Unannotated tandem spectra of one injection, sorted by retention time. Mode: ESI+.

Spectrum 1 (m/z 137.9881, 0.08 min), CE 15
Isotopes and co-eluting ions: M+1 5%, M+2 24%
over 70%: 116.6305 / 133.0307

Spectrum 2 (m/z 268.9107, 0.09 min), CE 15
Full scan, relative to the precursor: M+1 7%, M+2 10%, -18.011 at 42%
over 70%: 148.9239 / 155.8557 / 168.9253 / 210.8797 / 228.8864 | 30 to 70%: 132.9041 / 149.9221 / 231.9856

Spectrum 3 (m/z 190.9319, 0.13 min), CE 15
over 70%: 107.0489 / 107.0583 / 122.0686 / 132.0888 / 135.0423 / 144.8765

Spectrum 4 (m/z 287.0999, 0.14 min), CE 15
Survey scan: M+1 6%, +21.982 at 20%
over 70%: 209.8732 | 30 to 70%: 122.9532 / 132.9069 / 156.0459 / 157.8946 / 188.8689 / 211.1452 / 235.8509 / 241.8735 | 10 to 30%: 150.9132 / 194.8567 / 198.1825 / 210.8775 / 228.8687 / 229.8592 / 229.8727 / 230.8804

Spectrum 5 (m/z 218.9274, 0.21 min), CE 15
over 70%: 113.9616 / 169.9326 | 30 to 70%: 118.9192 / 130.8890 / 138.9662 / 143.0877

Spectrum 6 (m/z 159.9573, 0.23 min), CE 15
over 70%: 117.0677 / 133.0652 | 30 to 70%: 128.0637

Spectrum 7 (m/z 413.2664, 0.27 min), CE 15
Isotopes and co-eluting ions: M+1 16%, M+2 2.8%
over 70%: 203.8481 / 249.8435 / 341.0928 | 30 to 70%: 171.8611 / 179.2241 / 196.8980 / 249.8349 / 266.8291 / 266.8384 / 276.8330 / 293.8252 / 294.8370 / 302.1408 / 319.8090 / 413.2632 | 10 to 30%: 188.8633 / 272.8723

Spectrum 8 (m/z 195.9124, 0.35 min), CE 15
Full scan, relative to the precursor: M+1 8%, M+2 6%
over 70%: 108.0523 / 118.9187 / 142.9729 | 30 to 70%: 156.9682

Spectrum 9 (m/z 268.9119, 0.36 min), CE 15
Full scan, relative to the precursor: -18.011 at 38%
over 70%: 210.8755 | 30 to 70%: 111.8908 / 148.8983 / 149.9091 / 155.0861 / 156.8887 / 208.8665 / 210.8821 / 216.9453 / 219.8951 / 246.8308

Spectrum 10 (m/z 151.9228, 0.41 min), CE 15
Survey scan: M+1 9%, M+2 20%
over 70%: 111.9684 / 141.7940 | 30 to 70%: 130.6125 / 132.9681 / 143.9951

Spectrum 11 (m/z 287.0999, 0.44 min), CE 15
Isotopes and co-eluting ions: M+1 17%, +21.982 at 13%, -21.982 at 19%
over 70%: 209.8737 | 10 to 30%: 139.9396 / 186.9016 / 263.1337 | up to 10%: 121.0639 / 129.8970 / 132.9070 / 133.9042 / 148.0823 / 155.9044 / 168.8657 / 191.8622 / 198.9303 / 202.8985 / 210.8758 / 219.8659 / 227.8776 / 268.9116

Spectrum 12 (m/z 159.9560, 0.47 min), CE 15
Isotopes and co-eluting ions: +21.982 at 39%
over 70%: 127.8439 / 128.0614 | 30 to 70%: 152.6785

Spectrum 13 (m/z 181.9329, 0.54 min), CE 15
over 70%: 124.0366 / 156.0453 | 30 to 70%: 102.9453 / 120.9409 / 127.0566 / 131.0471 / 140.9209 / 172.1765 | 10 to 30%: 100.0359

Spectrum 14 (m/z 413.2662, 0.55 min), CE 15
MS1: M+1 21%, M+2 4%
over 70%: 214.9178 / 238.9205 | 30 to 70%: 140.9170 / 186.9231 / 194.9301 / 210.9073 / 214.9219 / 254.8982 / 352.9021 | 10 to 30%: 150.9391 / 164.9193 / 166.9360 / 170.9274 / 198.9395 / 211.9050 / 226.9054 / 256.9313 / 368.8781

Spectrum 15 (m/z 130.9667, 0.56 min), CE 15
over 70%: 112.9230 | 30 to 70%: 114.9386

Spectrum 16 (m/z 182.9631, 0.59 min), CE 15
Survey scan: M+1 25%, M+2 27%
over 70%: 127.9745 / 140.9205 | 30 to 70%: 112.1150 / 152.0407 | 10 to 30%: 100.0765 / 108.9642 / 112.9226 / 117.0979 / 124.9396 / 126.9697 / 163.0718

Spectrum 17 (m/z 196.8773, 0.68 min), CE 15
over 70%: 102.2959 / 104.9411 / 136.0398

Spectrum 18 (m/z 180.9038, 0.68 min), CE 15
over 70%: 121.9534 / 175.9564 | 30 to 70%: 104.9665 / 138.9942 / 154.0473

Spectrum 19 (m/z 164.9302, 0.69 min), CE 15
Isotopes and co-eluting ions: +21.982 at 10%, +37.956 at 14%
over 70%: 113.7741

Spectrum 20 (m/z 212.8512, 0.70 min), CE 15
over 70%: 109.0509 / 109.0760 / 144.1016 / 166.0998 | 30 to 70%: 124.0907 / 134.0613 / 136.0611 / 212.8548

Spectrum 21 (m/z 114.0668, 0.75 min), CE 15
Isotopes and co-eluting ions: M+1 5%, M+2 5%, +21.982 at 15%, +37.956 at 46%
over 70%: 114.0687 | 30 to 70%: 101.0112 / 114.0647

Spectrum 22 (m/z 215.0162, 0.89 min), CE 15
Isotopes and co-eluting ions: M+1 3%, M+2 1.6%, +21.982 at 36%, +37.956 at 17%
over 70%: 118.9229 / 169.1355 | 30 to 70%: 101.0794 / 103.0531 / 112.0756 / 112.9227 / 115.0886 / 116.0736 / 123.0948 / 130.1255 / 153.9106 / 156.1967 / 158.0809 / 158.1167 / 158.1222 / 161.9041 / 175.1486 / 182.9745

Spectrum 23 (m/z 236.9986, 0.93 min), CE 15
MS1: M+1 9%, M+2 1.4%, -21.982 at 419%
over 70%: 134.0604 / 149.9067 / 166.8408 / 197.1055 | 30 to 70%: 113.9756 / 118.0397 / 120.0099 / 134.8912 / 135.0321 / 144.1017 / 151.0203 / 151.8977 / 156.9010 / 165.9729 / 166.0710 / 168.0858 / 180.8963 / 196.1098

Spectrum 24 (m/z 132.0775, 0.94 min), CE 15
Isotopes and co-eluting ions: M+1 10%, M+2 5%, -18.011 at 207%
over 70%: 110.0344 / 113.9641 / 122.5454 / 132.0794

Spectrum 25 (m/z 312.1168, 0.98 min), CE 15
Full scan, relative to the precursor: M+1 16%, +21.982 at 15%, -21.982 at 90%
over 70%: 190.8497 / 213.0467 / 232.0603 / 312.1130 | 30 to 70%: 120.0107 / 122.0604 / 139.0579 / 156.0267 / 166.9964 / 169.0434 / 190.9621 / 211.0989 / 213.0517 / 213.8749 / 224.9672 / 226.9631 / 259.0231 / 296.0677

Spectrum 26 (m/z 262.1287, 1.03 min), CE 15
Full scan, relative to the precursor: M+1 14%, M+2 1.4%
over 70%: 144.1029 | 30 to 70%: 110.0711 / 110.9801 / 119.0488 / 125.9629 / 127.9712 / 128.0688 / 130.0317 / 133.0609 / 136.0754 / 136.9328 / 150.0900 / 163.9741 / 203.0591 / 204.0671 | 10 to 30%: 110.0989 / 180.0653 / 182.0577

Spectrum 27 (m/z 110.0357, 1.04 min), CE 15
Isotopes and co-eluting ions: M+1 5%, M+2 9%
over 70%: 110.0606

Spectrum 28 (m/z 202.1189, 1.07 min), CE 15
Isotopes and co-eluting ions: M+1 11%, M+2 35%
over 70%: 130.0681 / 188.0373 | 30 to 70%: 103.0544 / 105.0317 / 108.9582 / 109.9950 / 111.0571 / 115.0577 / 116.0701 / 119.9316 / 120.9534 / 130.0591 / 142.0858 / 144.8677 / 145.9941 / 161.9814 / 173.0851 | 10 to 30%: 158.1277

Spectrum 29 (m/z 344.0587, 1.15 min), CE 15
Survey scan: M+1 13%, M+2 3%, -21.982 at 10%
over 70%: 132.0822 / 165.0310 / 226.9712 | 30 to 70%: 134.9762 / 150.9157 / 162.0349 / 164.0638 / 166.0348 / 180.9845 / 182.0782 / 182.1713 / 198.0397 / 216.0169 / 240.0033 / 279.1541 / 326.0822 / 330.1251 / 344.0560

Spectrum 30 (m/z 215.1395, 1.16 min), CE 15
over 70%: 158.0809 | 30 to 70%: 136.0777 | 10 to 30%: 107.0502 / 112.0728 / 127.0510 / 127.8861 / 134.8925 / 136.1517 / 139.0041 / 139.0438 / 180.0712 / 188.1087 / 196.9771 | up to 10%: 120.0528 / 130.0512 / 131.0487 / 140.0506 / 215.1408

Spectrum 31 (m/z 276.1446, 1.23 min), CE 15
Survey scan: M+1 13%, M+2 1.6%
over 70%: 201.0492 | 10 to 30%: 136.0753 / 136.9320 / 136.9897 / 143.0756 / 144.0438 / 144.0855 / 144.1008 / 152.0367 / 167.0756 / 199.0560 / 212.1310 / 220.0767 | up to 10%: 101.0771 / 125.9335 / 144.0211 / 164.0191 / 212.9898

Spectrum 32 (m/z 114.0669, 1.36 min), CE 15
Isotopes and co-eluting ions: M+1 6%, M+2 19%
over 70%: 114.0689 | 30 to 70%: 112.6660

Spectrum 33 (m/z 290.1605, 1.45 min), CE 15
over 70%: 118.9212 | 30 to 70%: 111.0447 / 128.8725 / 234.9810 | 10 to 30%: 110.0756 / 124.9884 / 141.8890 / 144.1012 / 149.0599 / 153.0650 / 154.0309 / 160.9183 / 167.9702 / 180.9774 / 186.9234 / 194.9063 / 195.8683 / 196.0823

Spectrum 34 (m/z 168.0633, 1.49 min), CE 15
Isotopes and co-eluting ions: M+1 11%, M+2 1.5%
over 70%: 136.0130 / 149.0429 / 156.0669 | 30 to 70%: 108.0275 / 110.0353 / 124.0540 / 141.0449 / 149.0387 / 150.0319 / 156.0628 | 10 to 30%: 124.0499

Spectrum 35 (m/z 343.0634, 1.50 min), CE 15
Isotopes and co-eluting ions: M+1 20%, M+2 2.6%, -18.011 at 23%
over 70%: 166.0862 | 30 to 70%: 110.0620 / 114.0565 / 123.9712 / 127.0420 / 150.0543 / 152.0581 / 166.0515 / 181.9781 / 187.0172 / 218.9950 / 219.0856 / 227.0765 / 250.0060 / 256.0315 / 284.9756 / 299.0865 / 343.0663

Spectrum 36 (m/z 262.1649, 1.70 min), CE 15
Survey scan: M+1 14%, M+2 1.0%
over 70%: 262.1650 | 30 to 70%: 144.1023 / 145.0490 | up to 10%: 107.0493 / 117.0434 / 124.0783 / 126.0225 / 138.0087 / 141.0014 / 145.1061 / 146.0559 / 148.0404 / 160.0822 / 174.0762 / 185.0837 / 193.9719 / 208.0928 / 220.0677

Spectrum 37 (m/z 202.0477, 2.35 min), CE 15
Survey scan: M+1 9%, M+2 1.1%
over 70%: 117.0315 / 119.0612 / 136.0762 / 187.0410 / 194.7770 | 30 to 70%: 109.0645 / 110.0615 / 130.0682 / 131.0817 / 137.0791 / 140.9118 / 147.1207 / 158.0996 / 160.9996 / 161.0848 / 171.1027 / 174.1055 / 178.0503

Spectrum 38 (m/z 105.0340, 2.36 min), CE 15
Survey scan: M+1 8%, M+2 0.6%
over 70%: 105.0345

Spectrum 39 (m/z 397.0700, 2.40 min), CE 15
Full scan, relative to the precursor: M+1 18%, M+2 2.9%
over 70%: 221.0792 / 225.1110 | 30 to 70%: 110.0712 / 147.1167 / 160.9890 / 161.0950 / 172.0537 / 174.0240 / 175.0234 / 176.0807 / 182.0058 / 199.0213 / 205.1195 / 221.0733 / 222.0835 / 263.0761 / 269.1199 / 342.0736

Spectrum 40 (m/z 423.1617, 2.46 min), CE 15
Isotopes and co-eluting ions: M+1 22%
over 70%: 249.1456 | 30 to 70%: 247.0953 / 247.1330 | 10 to 30%: 152.0820 / 156.9805 / 167.0389 / 209.0838 / 227.0829 / 227.1035 / 244.1487 / 246.1095 / 248.1355 / 249.1121 / 250.1519 / 251.0921 / 251.1610 / 327.1206 / 423.1628

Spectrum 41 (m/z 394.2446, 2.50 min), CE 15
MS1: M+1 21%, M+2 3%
over 70%: 259.0832 | 30 to 70%: 188.0811 / 260.0843 | 10 to 30%: 186.0675 / 214.0640 / 216.0766 / 235.1539 / 375.1307 | up to 10%: 133.0775 / 145.1025 / 149.0253 / 161.0602 / 173.0663 / 189.0879 / 235.1594 / 236.1612 / 260.0456 / 314.1402

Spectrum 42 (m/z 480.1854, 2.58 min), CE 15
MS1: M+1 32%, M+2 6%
over 70%: 203.0698 | 30 to 70%: 125.0987 / 235.0816 / 241.0745 / 304.1608 / 307.1491 | 10 to 30%: 130.0652 / 149.0285 / 172.0761 / 204.0708 / 211.0284 / 215.0486 / 237.1218 / 333.2237 / 349.1853 / 361.1573 / 362.1132 / 467.2304

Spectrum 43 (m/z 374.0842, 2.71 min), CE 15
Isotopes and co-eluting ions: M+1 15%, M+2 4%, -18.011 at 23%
over 70%: 102.0919 / 119.0476 / 163.0095 | 30 to 70%: 103.0528 / 117.0720 / 131.0913 / 147.0091 / 147.0152 / 151.0027 / 159.1208 / 187.0748 / 197.1318 / 201.0529 / 217.1587 / 238.0600 / 276.1585 / 294.1705 / 295.1723

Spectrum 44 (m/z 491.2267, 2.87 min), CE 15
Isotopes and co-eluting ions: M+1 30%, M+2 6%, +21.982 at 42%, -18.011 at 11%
over 70%: 192.9943 | 30 to 70%: 135.0462 / 136.0503 / 137.0988 / 163.9938 / 168.0133 / 190.0090 / 204.0776 / 223.0614 / 237.0989 / 245.0665 / 262.9801 / 264.1665 / 267.0946 / 301.1224 / 318.1311 / 341.2039 / 372.0257

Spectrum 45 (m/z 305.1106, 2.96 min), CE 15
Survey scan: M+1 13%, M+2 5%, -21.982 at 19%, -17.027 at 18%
over 70%: 180.0688 | 30 to 70%: 198.0797 / 224.0596 / 305.1105 | 10 to 30%: 133.1012 / 145.0661 / 153.0578 / 155.9922 / 166.0799 / 169.0562 / 170.0013 / 173.0312 / 173.1308 / 179.0938 / 188.0341 / 189.0226 / 253.0440 / 288.0797

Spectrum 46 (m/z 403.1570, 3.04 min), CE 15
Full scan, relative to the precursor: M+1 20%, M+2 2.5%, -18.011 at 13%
over 70%: 229.0796 | 30 to 70%: 161.0581 / 231.0965 | 10 to 30%: 100.0833 / 120.0821 / 131.0677 / 137.0638 / 179.0303 / 179.8718 / 219.0275 / 225.1337 / 227.0656 / 231.1156 / 255.0493 / 304.8045 / 323.0885 / 330.1570 / 387.1969

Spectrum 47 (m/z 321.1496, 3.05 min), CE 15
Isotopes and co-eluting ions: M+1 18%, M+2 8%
over 70%: 173.0094 | 30 to 70%: 115.9672 / 142.0777 / 147.0567 / 147.0792 / 147.1231 / 150.0463 / 161.0964 / 170.9046 / 181.0535 / 184.0952 / 189.8923 / 226.1094 / 228.0633 / 304.2280 / 321.1500 | 10 to 30%: 124.0741 / 147.0354

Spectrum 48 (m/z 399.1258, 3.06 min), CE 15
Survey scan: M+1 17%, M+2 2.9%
over 70%: 125.0716 / 159.1158 / 181.0844 / 223.0606 / 223.0959 / 381.1273 / 399.1250 | 30 to 70%: 116.0718 / 124.0772 / 129.0675 / 140.9638 / 148.0538 / 165.0521 / 182.0916 / 268.2103 / 279.0556 / 331.1463 / 359.9726

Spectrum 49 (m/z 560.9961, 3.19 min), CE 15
over 70%: 369.2018 | 30 to 70%: 121.0773 / 147.1159 / 222.0766 / 312.3099 / 387.1412 | 10 to 30%: 136.0775 / 228.1779 / 263.1738 / 267.0802 / 325.1428 / 372.1986 / 400.1129 / 414.1165 / 465.1021 / 472.0782 / 503.5288 / 544.2255

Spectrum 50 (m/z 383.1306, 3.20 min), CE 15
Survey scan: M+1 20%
over 70%: 207.0983 / 209.1152 | 30 to 70%: 121.1046 / 127.0273 / 131.0892 / 153.0193 / 173.0463 / 191.1194 / 207.1042 / 236.0420 / 241.0904 | 10 to 30%: 175.0049 / 199.0247 / 222.9686 / 231.0691 / 249.0575 / 280.9729 / 297.9860

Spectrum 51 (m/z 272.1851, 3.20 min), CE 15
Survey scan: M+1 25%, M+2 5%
over 70%: 188.0410 / 217.0363 | 30 to 70%: 116.9328 / 128.0620 / 132.0463 / 142.0667 / 143.0859 / 163.0212 / 169.0529 / 172.0618 / 172.8627 / 189.0221 / 209.0283 / 210.0739 / 216.0683 / 217.0919 / 230.0406 / 253.7185

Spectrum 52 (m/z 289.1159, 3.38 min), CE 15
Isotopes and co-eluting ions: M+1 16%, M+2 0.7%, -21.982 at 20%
over 70%: 145.0004 / 289.1179 | 30 to 70%: 103.0085 / 112.9928 / 119.0505 / 120.0590 / 136.0403 / 136.0755 / 136.9296 / 136.9872 / 139.9821 / 157.0685 / 157.1016 / 168.0783 / 173.0955 / 202.0831 / 253.1921 / 273.9931

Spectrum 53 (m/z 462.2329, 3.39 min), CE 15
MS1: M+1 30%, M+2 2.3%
over 70%: 286.2028 | 10 to 30%: 287.2018 / 462.2316 | up to 10%: 126.0982 / 207.0686 / 227.1232 / 227.1288 / 410.3517

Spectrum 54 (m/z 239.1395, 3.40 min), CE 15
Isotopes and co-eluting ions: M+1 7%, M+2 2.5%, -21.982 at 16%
over 70%: 131.0882 / 134.0942 / 147.0655 / 155.0605 / 174.7903 / 181.0963 / 184.0760 | 30 to 70%: 106.0620 / 117.0719 / 119.0758 / 120.9987 / 133.0843 / 149.0282 / 151.9223 / 153.9653 / 156.8907 / 158.0616 / 202.0484

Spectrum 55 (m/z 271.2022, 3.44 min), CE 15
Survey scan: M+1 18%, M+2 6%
over 70%: 123.0282 / 130.0523 / 213.0793 | 30 to 70%: 103.0519 / 128.8711 / 130.0859 / 134.8940 / 144.1066 / 145.0108 / 147.0122 / 162.9850 / 170.9284 / 174.0739 / 183.0544 / 193.0520 / 202.2389 / 209.0963 / 211.1205

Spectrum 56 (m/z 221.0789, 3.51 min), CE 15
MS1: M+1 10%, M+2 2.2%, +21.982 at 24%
over 70%: 107.0844 / 109.1033 / 120.9529 / 121.9541 / 122.9129 / 132.9055 / 147.0815 / 163.0654 / 181.0462 / 196.0994 / 206.0858 | 30 to 70%: 102.9073 / 104.0608 / 114.9499 / 133.9081 / 147.9105 / 165.0699 / 204.8324

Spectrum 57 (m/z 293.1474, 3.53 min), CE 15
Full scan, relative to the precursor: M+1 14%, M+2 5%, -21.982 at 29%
over 70%: 131.0848 / 144.9409 / 219.0873 / 226.0583 | 30 to 70%: 107.0494 / 124.9916 / 141.0699 / 143.0874 / 146.0612 / 154.0807 / 166.1224 / 187.9002 / 188.0679 / 194.0678 / 203.9765 / 219.1020 / 230.1200 / 286.7607

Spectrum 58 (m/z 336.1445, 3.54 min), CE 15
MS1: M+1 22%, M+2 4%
over 70%: 181.0299 / 301.7094 | 30 to 70%: 109.0326 / 125.0265 / 134.0973 / 134.9914 / 148.9982 / 162.0928 / 171.0456 / 187.0448 / 188.0977 / 188.9952 / 209.0009 / 242.8741 / 276.0927 / 278.9061 / 320.2063 / 336.1465

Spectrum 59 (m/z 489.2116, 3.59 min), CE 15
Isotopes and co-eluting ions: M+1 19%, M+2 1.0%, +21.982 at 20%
over 70%: 142.0628 / 170.0586 / 170.0629 / 177.0943 / 315.1009 / 316.1494 | 30 to 70%: 144.0849 / 173.9726 / 186.0236 / 203.0848 / 211.1206 / 239.0725 / 260.0911 / 283.1185 / 315.1164 / 315.1265 / 395.9944 / 432.9468

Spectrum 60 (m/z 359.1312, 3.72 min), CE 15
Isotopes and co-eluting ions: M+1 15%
over 70%: 119.0903 / 133.1006 / 161.9023 / 268.0312 | 30 to 70%: 105.0687 / 105.0725 / 124.0399 / 146.0970 / 161.1358 / 169.0337 / 178.0773 / 180.8928 / 197.1243 / 202.9999 / 268.0540 / 299.1925 / 325.6708 / 330.3495

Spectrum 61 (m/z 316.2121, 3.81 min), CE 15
over 70%: 103.0535 / 133.9121 / 155.0873 / 158.0583 / 222.1476 / 253.1925 / 262.1670 | 30 to 70%: 145.1029 / 150.0892 / 154.0118 / 197.0457 / 203.0668 / 207.1166 / 213.0734 / 218.0195 / 238.9617 / 241.1942 / 246.1322

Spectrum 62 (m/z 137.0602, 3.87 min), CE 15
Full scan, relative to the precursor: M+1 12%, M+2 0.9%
over 70%: 129.1779

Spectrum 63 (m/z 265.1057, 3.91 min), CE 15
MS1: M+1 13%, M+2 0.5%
over 70%: 104.0565 / 126.0887 / 128.0641 / 147.0449 / 153.0205 / 168.9170 / 198.9267 | 30 to 70%: 106.0411 / 107.0499 / 132.9021 / 133.9140 / 135.0093 / 137.0969 / 138.0149 / 142.9227 / 153.9209 / 156.0922 / 156.8907

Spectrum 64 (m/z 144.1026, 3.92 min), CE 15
over 70%: 115.0531 | 30 to 70%: 117.0694 / 127.0568 / 128.0603 / 144.1042 | 10 to 30%: 128.1445

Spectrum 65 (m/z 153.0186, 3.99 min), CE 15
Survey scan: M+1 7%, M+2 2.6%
over 70%: 108.0490

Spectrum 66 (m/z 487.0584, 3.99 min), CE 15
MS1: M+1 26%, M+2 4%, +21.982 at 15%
over 70%: 315.1760 / 380.0219 | 30 to 70%: 150.9876 / 199.0733 / 224.0012 / 227.1197 / 261.1247 / 293.1059 / 293.1147 / 299.1978 / 306.8647 / 311.1044 / 311.8188 / 312.1902 / 313.1325 / 333.1600 / 343.1187 / 428.6693

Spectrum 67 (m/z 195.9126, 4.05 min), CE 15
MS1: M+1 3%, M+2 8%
over 70%: 116.9771 / 117.0591 / 138.9488 / 152.1077 | 30 to 70%: 115.0536 / 118.9224 / 133.0736 / 153.0706 / 155.0881 / 156.9621 / 156.9732 / 165.0690

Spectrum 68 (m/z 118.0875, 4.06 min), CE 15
over 70%: 118.0862

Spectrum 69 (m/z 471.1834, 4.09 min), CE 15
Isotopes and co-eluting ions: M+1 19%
over 70%: 277.1410 | 30 to 70%: 101.0930 / 199.0208 / 219.7969 / 295.1526 / 295.1870 / 297.1612 | 10 to 30%: 120.9567 / 199.1147 / 202.0771 / 239.0204 / 268.0397 / 277.1491 / 295.0676 / 296.1391 / 296.1895 / 296.3484 / 297.2360

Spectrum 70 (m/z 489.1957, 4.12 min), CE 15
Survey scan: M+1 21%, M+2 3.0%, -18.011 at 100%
over 70%: 265.1343 / 320.0317 / 356.1299 / 431.0391 / 439.9161 | 30 to 70%: 129.0725 / 193.1826 / 211.1460 / 235.0497 / 257.9306 / 264.9293 / 267.1414 / 313.1100 / 323.1379 / 342.9809 / 372.7808 / 389.2473 / 395.1233

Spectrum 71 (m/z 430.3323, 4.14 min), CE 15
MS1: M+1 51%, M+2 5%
over 70%: 209.0408 / 412.1207 / 414.3062 | 30 to 70%: 133.1037 / 151.9940 / 156.9947 / 164.0205 / 169.0364 / 209.8760 / 225.0228 / 232.0970 / 243.0291 / 253.0804 / 289.0697 / 302.0644 / 334.0674 / 348.1001 / 351.9969

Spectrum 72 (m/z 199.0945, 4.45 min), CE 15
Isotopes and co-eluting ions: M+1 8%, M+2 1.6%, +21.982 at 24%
over 70%: 117.9390 / 128.0616 / 145.0976 / 148.0904 / 159.0772 | 30 to 70%: 114.9588 / 117.0561 / 155.0841 / 156.0918

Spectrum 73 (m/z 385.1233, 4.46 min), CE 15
over 70%: 123.0805 / 149.1318 / 151.0748 / 158.0714 | 30 to 70%: 107.0881 / 116.1113 / 135.1180 / 147.0832 / 147.9960 / 162.0879 / 163.1122 / 175.1457 / 176.1177 / 193.1561 / 211.1344 / 261.0407 / 327.8689 / 332.1569

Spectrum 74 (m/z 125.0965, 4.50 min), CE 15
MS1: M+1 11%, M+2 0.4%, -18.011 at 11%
over 70%: 107.0878 | 30 to 70%: 100.9731

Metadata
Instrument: Waters SYNAPT G2-S
